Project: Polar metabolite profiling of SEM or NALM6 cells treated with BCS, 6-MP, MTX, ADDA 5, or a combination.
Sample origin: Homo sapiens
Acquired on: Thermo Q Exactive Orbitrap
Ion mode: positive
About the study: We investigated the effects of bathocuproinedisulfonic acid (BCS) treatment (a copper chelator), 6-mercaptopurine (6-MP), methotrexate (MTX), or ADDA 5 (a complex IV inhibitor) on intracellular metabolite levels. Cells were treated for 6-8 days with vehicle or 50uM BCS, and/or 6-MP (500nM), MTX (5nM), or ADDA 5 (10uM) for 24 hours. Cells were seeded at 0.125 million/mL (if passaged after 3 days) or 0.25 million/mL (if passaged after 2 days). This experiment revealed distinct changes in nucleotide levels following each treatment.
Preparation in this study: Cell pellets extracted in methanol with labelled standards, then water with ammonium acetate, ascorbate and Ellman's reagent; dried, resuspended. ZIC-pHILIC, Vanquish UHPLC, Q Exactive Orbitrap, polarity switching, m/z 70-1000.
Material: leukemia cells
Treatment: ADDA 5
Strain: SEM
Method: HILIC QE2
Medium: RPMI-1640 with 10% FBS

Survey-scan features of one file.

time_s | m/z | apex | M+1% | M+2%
624 | 285.071 | 7.9e5 | - | -
624 | 164.055 | 7.9e5 | - | -
624 | 308.097 | 6.3e5 | - | -
624 | 236.124 | 5.5e5 | - | -
624 | 363.053 | 5.4e5 | - | -
624 | 290.086 | 4.8e5 | - | -
624 | 354.102 | 4.5e5 | - | -
624 | 307.076 | 4.2e5 | - | -
624 | 446.104 | 3.0e5 | - | -
624 | 113.023 | 2.3e5 | - | -
624 | 379.097 | 2.2e5 | - | -
624 | 426.123 | 2.2e5 | - | -
624 | 378.102 | 2.0e5 | - | -
624 | 373.086 | 2.0e5 | - | -
624 | 404.129 | 1.9e5 | - | -
624 | 396.113 | 1.9e5 | - | -
624 | 437.104 | 1.8e5 | - | -
624 | 249.071 | 1.8e5 | - | -
624 | 330.092 | 1.7e5 | - | -
624 | 225.071 | 1.6e5 | - | -
624 | 459.135 | 1.6e5 | - | -
624 | 232.043 | 1.5e5 | - | -
624 | 174.076 | 1.2e5 | - | -
626 | 248.124 | 9.9e5 | - | -
626 | 304.065 | 8.8e5 | - | -
626 | 221.076 | 6.8e5 | - | -
626 | 415.118 | 4.5e5 | - | -
626 | 195.076 | 3.2e5 | - | -
626 | 154.050 | 3.1e5 | - | -
626 | 335.097 | 2.8e5 | - | -
626 | 364.086 | 2.3e5 | - | -
626 | 496.093 | 2.1e5 | - | -
626 | 279.090 | 2.0e5 | - | -
626 | 393.113 | 1.8e5 | - | -
626 | 272.087 | 1.8e5 | - | -
626 | 449.089 | 1.8e5 | - | -
626 | 435.123 | 1.7e5 | - | -
626 | 406.037 | 1.5e5 | - | -
626 | 345.042 | 1.5e5 | - | -
626 | 234.108 | 1.5e5 | - | -
626 | 368.100 | 1.3e5 | - | -
626 | 141.041 | 1.2e5 | - | -
627 | 168.029 | 9.9e5 | - | -
627 | 206.066 | 8.0e5 | - | -
627 | 273.071 | 6.8e5 | - | -
627 | 350.118 | 5.8e5 | - | -
627 | 158.045 | 5.5e5 | - | -
627 | 247.056 | 3.5e5 | - | -
627 | 317.061 | 3.2e5 | - | -
627 | 460.119 | 3.1e5 | - | -
627 | 140.034 | 3.0e5 | - | -
627 | 403.097 | 2.8e5 | - | -
627 | 171.040 | 2.3e5 | - | -
627 | 409.107 | 2.1e5 | - | -
627 | 571.124 | 1.8e5 | - | -
627 | 494.125 | 1.8e5 | - | -
627 | 454.118 | 1.8e5 | - | -
627 | 255.060 | 1.6e5 | - | -
627 | 143.045 | 1.5e5 | - | -
627 | 284.097 | 1.5e5 | - | -
627 | 118.050 | 1.5e5 | - | -
627 | 137.034 | 1.4e5 | - | -
627 | 300.070 | 1.3e5 | - | -
629 | 226.055 | 7.4e5 | - | -
629 | 141.018 | 3.8e5 | - | -
629 | 182.045 | 2.8e5 | - | -
629 | 169.013 | 2.4e5 | - | -
629 | 277.066 | 2.2e5 | - | -
629 | 395.092 | 2.1e5 | - | -
629 | 408.113 | 2.1e5 | - | -
629 | 246.985 | 2.0e5 | - | -
629 | 607.100 | 1.7e5 | - | -
629 | 355.097 | 1.5e5 | - | -
629 | 383.092 | 1.3e5 | - | -
630 | 367.097 | 8.5e5 | - | -
630 | 186.040 | 4.2e5 | - | -
630 | 560.135 | 3.7e5 | - | -
630 | 314.050 | 2.5e5 | - | -
630 | 210.040 | 1.6e5 | - | -
630 | 381.113 | 1.6e5 | - | -
630 | 187.021 | 1.5e5 | - | -
632 | 288.071 | 4.8e5 | - | -
632 | 262.103 | 3.1e5 | - | -
632 | 246.060 | 2.9e5 | - | -
632 | 218.077 | 2.6e5 | - | -
632 | 203.102 | 1.3e5 | - | -
632 | 433.330 | 1.0e5 | - | -
632 | 360.092 | 9.6e4 | - | -
633 | 439.019 | 2.6e5 | - | -
633 | 391.067 | 2.3e5 | - | -
633 | 392.081 | 1.5e5 | - | -
633 | 380.167 | 9.9e4 | - | -
635 | 245.113 | 3.2e5 | - | -
635 | 209.003 | 2.7e5 | - | -
635 | 414.076 | 1.5e5 | - | -
635 | 150.027 | 1.5e5 | - | -
635 | 270.060 | 1.1e5 | - | -
636 | 367.037 | 1.4e5 | - | -
636 | 239.148 | 9.6e4 | - | -
636 | 146.980 | 9.4e4 | - | -
638 | 201.050 | 3.6e5 | - | -
638 | 345.055 | 2.9e5 | - | -
638 | 312.092 | 1.1e5 | - | -
639 | 335.073 | 5.7e5 | - | -
639 | 347.059 | 2.5e5 | - | -
639 | 375.089 | 2.4e5 | - | -
639 | 353.107 | 2.2e5 | - | -
639 | 183.040 | 1.7e5 | - | -
639 | 248.087 | 1.2e5 | - | -
639 | 433.095 | 9.0e4 | - | -
641 | 332.108 | 2.5e5 | - | -
641 | 475.094 | 2.2e5 | - | -
641 | 230.113 | 2.0e5 | - | -
641 | 357.054 | 1.6e5 | - | -
641 | 290.145 | 1.5e5 | - | -
641 | 391.086 | 1.1e5 | - | -
641 | 342.102 | 1.0e5 | - | -
642 | 626.118 | 2.8e5 | - | -
642 | 172.024 | 1.4e5 | - | -
642 | 558.120 | 9.6e4 | - | -
644 | 264.071 | 5.6e5 | - | -
644 | 112.087 | 3.0e5 | - | -
644 | 390.102 | 2.9e5 | - | -
644 | 467.114 | 1.7e5 | - | -
644 | 158.165 | 1.0e5 | - | -
644 | 198.040 | 9.8e4 | - | -
644 | 190.107 | 9.0e4 | - | -
645 | 364.098 | 8.5e5 | 13 | -
645 | 230.027 | 6.0e5 | - | -
645 | 517.129 | 4.6e5 | 22 | -
645 | 394.097 | 2.0e5 | - | -
645 | 164.103 | 1.8e5 | - | -
645 | 223.075 | 1.6e5 | - | -
645 | 220.092 | 1.4e5 | - | -
645 | 386.080 | 1.2e5 | - | -
645 | 434.092 | 9.7e4 | - | -
645 | 294.129 | 9.5e4 | - | -
645 | 418.096 | 9.2e4 | - | -
647 | 597.999 | 1.1e6 | 23 | 13
647 | 295.077 | 5.4e5 | - | -
647 | 306.081 | 3.9e5 | - | -
647 | 280.066 | 3.2e5 | - | -
647 | 184.181 | 2.2e5 | - | -
647 | 342.042 | 2.1e5 | - | -
647 | 203.052 | 1.5e5 | - | -
647 | 317.047 | 1.4e5 | - | -
647 | 279.082 | 1.4e5 | - | -
647 | 399.249 | 1.2e5 | - | -
647 | 602.955 | 1.1e5 | - | -
647 | 326.107 | 1.1e5 | - | -
648 | 319.076 | 9.1e5 | 13 | -
648 | 716.122 | 1.9e5 | - | -
648 | 154.097 | 1.7e5 | - | -
648 | 311.050 | 1.6e5 | - | -
648 | 203.102 | 1.0e5 | - | -
650 | 430.108 | 1.0e6 | 18 | -
650 | 360.054 | 3.3e5 | - | -
650 | 385.027 | 3.0e5 | - | -
650 | 474.098 | 2.5e5 | - | -
650 | 325.064 | 2.0e5 | - | -
650 | 392.128 | 1.5e5 | - | -
650 | 250.055 | 1.3e5 | - | -
650 | 447.067 | 1.2e5 | - | -
650 | 324.058 | 1.2e5 | - | -
650 | 150.998 | 1.1e5 | - | -
650 | 118.065 | 8.8e4 | - | -
651 | 289.066 | 3.4e5 | - | -
651 | 412.097 | 2.3e5 | - | -
651 | 447.136 | 1.7e5 | - | -
651 | 431.079 | 1.1e5 | - | -
652 | 467.100 | 2.5e5 | - | -
652 | 346.075 | 2.0e5 | - | -
652 | 391.035 | 1.7e5 | - | -
652 | 280.113 | 1.1e5 | - | -
652 | 181.061 | 1.1e5 | - | -
652 | 172.060 | 1.0e5 | - | -
654 | 376.134 | 2.6e5 | - | -
654 | 529.141 | 2.1e5 | - | -
654 | 363.102 | 1.8e5 | - | -
654 | 104.107 | 1.7e5 | - | -
654 | 270.102 | 1.0e5 | - | -
654 | 123.100 | 9.8e4 | - | -
654 | 358.075 | 9.8e4 | - | -
655 | 362.069 | 6.1e5 | - | -
655 | 512.160 | 1.1e5 | - | -
655 | 277.055 | 1.0e5 | - | -
655 | 543.157 | 1.0e5 | - | -
655 | 313.029 | 9.4e4 | - | -
655 | 205.082 | 8.9e4 | - | -
657 | 484.129 | 6.5e5 | 19 | -
657 | 273.037 | 2.3e5 | - | -
657 | 476.115 | 2.1e5 | - | -
657 | 323.079 | 1.7e5 | - | -
657 | 449.089 | 1.7e5 | - | -
657 | 161.056 | 1.2e5 | - | -
658 | 318.092 | 6.3e5 | 11 | -
658 | 277.199 | 2.0e5 | - | -
658 | 385.038 | 1.6e5 | - | -
658 | 281.037 | 9.6e4 | - | -
658 | 410.121 | 9.4e4 | - | -
660 | 136.062 | 7.6e5 | - | -
660 | 389.080 | 6.6e5 | 15 | -
660 | 274.055 | 4.3e5 | - | -
661 | 320.060 | 6.1e5 | - | -
661 | 236.076 | 5.7e5 | - | -
661 | 376.098 | 3.6e5 | - | -
661 | 288.082 | 2.1e5 | - | -
661 | 370.097 | 1.9e5 | - | -
661 | 243.061 | 1.7e5 | - | -
661 | 385.087 | 1.5e5 | - | -
661 | 295.056 | 1.4e5 | - | -
661 | 534.120 | 1.2e5 | - | -
661 | 344.097 | 1.0e5 | - | -
661 | 272.087 | 1.0e5 | - | -
661 | 212.212 | 9.9e4 | - | -
661 | 211.035 | 9.3e4 | - | -
663 | 229.045 | 1.0e6 | - | -
663 | 348.055 | 7.7e5 | 16 | -
663 | 282.081 | 4.1e5 | - | -
663 | 424.108 | 2.5e5 | - | -
663 | 896.062 | 1.5e5 | - | -
663 | 194.118 | 1.3e5 | - | -
663 | 328.077 | 1.2e5 | - | -
663 | 450.135 | 1.1e5 | - | -
663 | 411.124 | 1.0e5 | - | -
663 | 375.102 | 1.0e5 | - | -
663 | 428.092 | 9.6e4 | - | -
663 | 212.164 | 9.3e4 | - | -
664 | 349.087 | 1.1e6 | 15 | -
664 | 331.076 | 8.3e5 | 15 | -
664 | 366.102 | 4.4e5 | - | -
664 | 336.103 | 4.1e5 | - | -
664 | 310.076 | 3.2e5 | - | -
664 | 589.043 | 2.3e5 | - | -
664 | 292.066 | 2.2e5 | - | -
664 | 253.045 | 1.8e5 | - | -
664 | 746.097 | 1.7e5 | - | -
664 | 184.082 | 1.7e5 | - | -
664 | 376.086 | 1.6e5 | - | -
664 | 335.059 | 1.3e5 | - | -
664 | 194.085 | 1.3e5 | - | -
664 | 295.085 | 1.1e5 | - | -
664 | 380.081 | 1.1e5 | - | -
664 | 164.143 | 1.0e5 | - | -
666 | 759.973 | 3.0e5 | - | -
666 | 165.051 | 2.7e5 | - | -
666 | 275.039 | 2.6e5 | - | -
666 | 305.061 | 1.5e5 | - | -
666 | 399.250 | 1.3e5 | - | -
666 | 262.056 | 1.2e5 | - | -
666 | 567.060 | 1.1e5 | - | -
666 | 436.120 | 1.1e5 | - | -
666 | 407.092 | 1.1e5 | - | -
666 | 410.025 | 9.8e4 | - | -
666 | 113.023 | 8.9e4 | - | -
666 | 227.066 | 8.9e4 | - | -
667 | 584.088 | 1.1e6 | 19 | -
667 | 461.103 | 8.6e5 | 16 | -
667 | 479.114 | 6.7e5 | 20 | -
667 | 334.076 | 5.5e5 | - | -
667 | 180.050 | 3.1e5 | - | -
667 | 546.999 | 2.2e5 | - | -
667 | 97.028 | 2.1e5 | - | -
667 | 81.998 | 1.5e5 | - | -
667 | 364.086 | 1.5e5 | - | -
667 | 560.924 | 1.4e5 | - | -
667 | 198.185 | 1.0e5 | - | -
669 | 314.107 | 5.5e5 | - | -
669 | 422.035 | 4.8e5 | - | -
669 | 589.009 | 4.0e5 | - | -
669 | 627.948 | 3.7e5 | - | -
669 | 222.061 | 2.2e5 | - | -
669 | 348.092 | 2.0e5 | - | -
669 | 252.071 | 1.9e5 | - | -
669 | 663.452 | 1.3e5 | - | -
669 | 753.968 | 1.3e5 | - | -
669 | 476.100 | 1.3e5 | - | -
669 | 141.018 | 1.2e5 | - | -
669 | 912.003 | 1.1e5 | - | -
669 | 432.124 | 1.1e5 | - | -
669 | 172.141 | 1.0e5 | - | -
669 | 478.130 | 9.2e4 | - | -
670 | 333.092 | 9.5e5 | 10 | -
670 | 236.124 | 5.9e5 | - | -
670 | 291.129 | 5.7e5 | - | -
670 | 551.952 | 2.4e5 | - | -
670 | 184.067 | 2.0e5 | - | -
670 | 246.985 | 1.7e5 | - | -
670 | 894.046 | 1.5e5 | - | -
670 | 298.055 | 1.4e5 | - | -
670 | 261.060 | 1.2e5 | - | -
670 | 579.130 | 1.2e5 | - | -
670 | 521.125 | 1.2e5 | - | -
670 | 258.080 | 1.2e5 | - | -
670 | 287.039 | 1.2e5 | - | -
670 | 229.082 | 1.2e5 | - | -
670 | 191.019 | 1.1e5 | - | -
670 | 304.085 | 8.7e4 | - | -
672 | 277.066 | 4.4e5 | - | -
672 | 167.154 | 2.2e5 | - | -
672 | 268.066 | 1.8e5 | - | -
672 | 422.092 | 1.7e5 | - | -
672 | 304.076 | 1.3e5 | - | -
672 | 416.081 | 1.3e5 | - | -
672 | 155.034 | 1.2e5 | - | -
672 | 578.146 | 1.2e5 | - | -
672 | 463.119 | 1.1e5 | - | -
672 | 240.050 | 1.1e5 | - | -
672 | 322.095 | 1.0e5 | - | -
672 | 318.045 | 1.0e5 | - | -
672 | 176.055 | 9.9e4 | - | -
673 | 403.145 | 1.5e5 | - | -
673 | 393.113 | 1.2e5 | - | -
675 | 348.070 | 7.5e5 | - | -
675 | 317.061 | 6.0e5 | 12 | -
675 | 407.129 | 3.3e5 | - | -
675 | 426.990 | 1.1e5 | - | -
676 | 303.047 | 1.9e5 | - | -
676 | 418.108 | 1.7e5 | - | -
676 | 355.097 | 1.6e5 | - | -
676 | 497.125 | 1.3e5 | - | -
676 | 365.100 | 1.3e5 | - | -
676 | 294.100 | 1.1e5 | - | -
676 | 364.065 | 1.0e5 | - | -
676 | 305.049 | 1.0e5 | - | -
678 | 387.064 | 6.6e5 | 16 | -
678 | 352.087 | 3.9e5 | - | -
678 | 480.097 | 1.3e5 | - | -
678 | 382.078 | 1.2e5 | - | -
678 | 506.126 | 1.1e5 | - | -
678 | 245.040 | 1.0e5 | - | -
678 | 342.081 | 1.0e5 | - | -
678 | 312.092 | 9.4e4 | - | -
679 | 335.071 | 8.9e5 | 12 | -
679 | 164.055 | 3.1e5 | - | -
679 | 362.082 | 2.7e5 | - | -
679 | 442.062 | 2.5e5 | - | -
679 | 394.108 | 1.6e5 | - | -
679 | 706.014 | 1.3e5 | - | -
679 | 438.122 | 1.1e5 | - | -
680 | 159.040 | 5.7e5 | - | -
680 | 359.069 | 5.6e5 | 17 | -
680 | 251.087 | 4.8e5 | - | -
680 | 88.039 | 3.4e5 | - | -
680 | 116.034 | 2.0e5 | - | -
680 | 382.108 | 1.6e5 | - | -
680 | 615.140 | 1.5e5 | - | -
680 | 74.024 | 1.1e5 | - | -
680 | 195.123 | 9.4e4 | - | -
680 | 131.045 | 8.6e4 | - | -
682 | 363.066 | 4.1e5 | - | -
682 | 334.087 | 3.0e5 | - | -
682 | 744.081 | 1.2e5 | - | -
682 | 243.026 | 9.2e4 | - | -
682 | 117.102 | 9.0e4 | - | -
682 | 426.124 | 8.8e4 | - | -
683 | 211.035 | 3.7e5 | - | -
683 | 155.081 | 3.4e5 | - | -
683 | 181.024 | 3.2e5 | - | -
683 | 319.113 | 1.6e5 | - | -
683 | 504.111 | 1.6e5 | - | -
683 | 447.018 | 1.3e5 | - | -
683 | 280.113 | 1.1e5 | - | -
683 | 395.999 | 1.0e5 | - | -
685 | 206.113 | 6.0e5 | - | -
685 | 391.043 | 4.5e5 | - | -
685 | 375.114 | 2.8e5 | - | -
685 | 202.035 | 2.3e5 | - | -
686 | 269.038 | 4.5e5 | - | -
686 | 360.113 | 2.5e5 | - | -
686 | 308.061 | 2.2e5 | - | -
686 | 362.118 | 1.7e5 | - | -
686 | 243.050 | 1.7e5 | - | -
686 | 356.081 | 1.4e5 | - | -
686 | 330.044 | 1.0e5 | - | -
686 | 205.082 | 9.7e4 | - | -
686 | 377.166 | 9.3e4 | - | -
688 | 365.069 | 4.7e5 | - | -
688 | 307.065 | 2.5e5 | - | -
688 | 462.087 | 9.8e4 | - | -
688 | 168.029 | 9.5e4 | - | -
689 | 484.276 | 1.2e5 | - | -
689 | 241.082 | 1.1e5 | - | -
691 | 242.642 | 9.6e5 | 21 | -
691 | 343.053 | 2.2e5 | - | -
691 | 477.098 | 1.9e5 | - | -
691 | 631.169 | 1.7e5 | - | -
691 | 126.019 | 9.4e4 | - | -
692 | 350.155 | 5.1e5 | 18 | -
692 | 470.114 | 2.8e5 | - | -
692 | 252.993 | 2.2e5 | - | -
692 | 576.130 | 2.0e5 | - | -
692 | 475.068 | 1.1e5 | - | -
694 | 230.027 | 9.2e5 | 7 | -
694 | 189.051 | 6.1e5 | - | -
694 | 181.008 | 4.2e5 | - | -
694 | 207.061 | 3.5e5 | - | -
694 | 495.109 | 2.5e5 | - | -
694 | 404.024 | 2.1e5 | - | -
694 | 167.045 | 1.4e5 | - | -
